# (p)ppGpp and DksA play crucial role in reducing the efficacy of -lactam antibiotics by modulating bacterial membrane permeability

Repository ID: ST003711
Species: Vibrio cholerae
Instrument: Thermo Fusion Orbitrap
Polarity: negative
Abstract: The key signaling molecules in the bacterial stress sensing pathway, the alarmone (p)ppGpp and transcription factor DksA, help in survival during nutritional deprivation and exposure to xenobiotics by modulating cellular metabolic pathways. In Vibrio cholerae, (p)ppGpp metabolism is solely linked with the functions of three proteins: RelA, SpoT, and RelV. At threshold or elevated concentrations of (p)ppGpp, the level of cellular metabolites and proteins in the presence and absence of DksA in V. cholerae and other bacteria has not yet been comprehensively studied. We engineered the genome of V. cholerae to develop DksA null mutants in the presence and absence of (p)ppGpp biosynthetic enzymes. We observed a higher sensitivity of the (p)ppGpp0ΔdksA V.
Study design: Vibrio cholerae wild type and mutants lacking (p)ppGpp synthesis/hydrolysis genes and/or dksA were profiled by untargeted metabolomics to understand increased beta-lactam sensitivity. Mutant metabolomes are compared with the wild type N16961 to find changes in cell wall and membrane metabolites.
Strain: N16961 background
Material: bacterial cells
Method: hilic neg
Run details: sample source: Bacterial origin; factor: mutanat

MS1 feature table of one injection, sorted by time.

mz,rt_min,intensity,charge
229.1559,3.71,1.1e4,-
415.9422,3.71,8.6e3,-
512.9158,3.71,8.2e3,-
514.9132,3.71,7.2e3,-
167.8775,3.71,5.5e3,-
363.0061,3.71,5.3e3,-
524.9421,3.71,4.9e3,-
490.8686,3.74,3.4e4,-
565.9883,3.74,1.6e4,-
474.8946,3.74,1.4e4,-
567.9855,3.74,1.2e4,-
528.0324,3.74,1.1e4,-
603.9625,3.74,1.1e4,-
361.0090,3.74,8.8e3,-
530.0297,3.74,7.6e3,-
530.0117,3.74,7.4e3,-
92.0252,3.74,6.7e3,-
546.8300,3.74,6.6e3,-
187.1088,3.74,5.5e3,-
233.0781,3.74,5.5e3,-
191.0210,3.74,5.2e3,-
605.9594,3.74,5.0e3,-
564.8013,3.77,1.7e4,-
562.8040,3.77,1.2e4,-
601.9650,3.77,9.4e3,-
676.7080,3.77,7.1e3,-
641.9184,3.77,6.2e3,-
363.0877,3.77,6.2e3,-
176.0564,3.77,6.1e3,-
160.8436,3.77,6.0e3,-
715.8504,3.77,5.5e3,-
550.8246,3.77,5.5e3,-
406.9495,3.77,5.0e3,-
143.0348,3.77,4.8e3,-
133.0154,3.80,3.8e4,-
248.0193,3.80,1.2e4,-
397.0801,3.80,9.8e3,-
640.7312,3.80,9.0e3,-
281.9334,3.80,8.8e3,-
638.7338,3.80,7.6e3,-
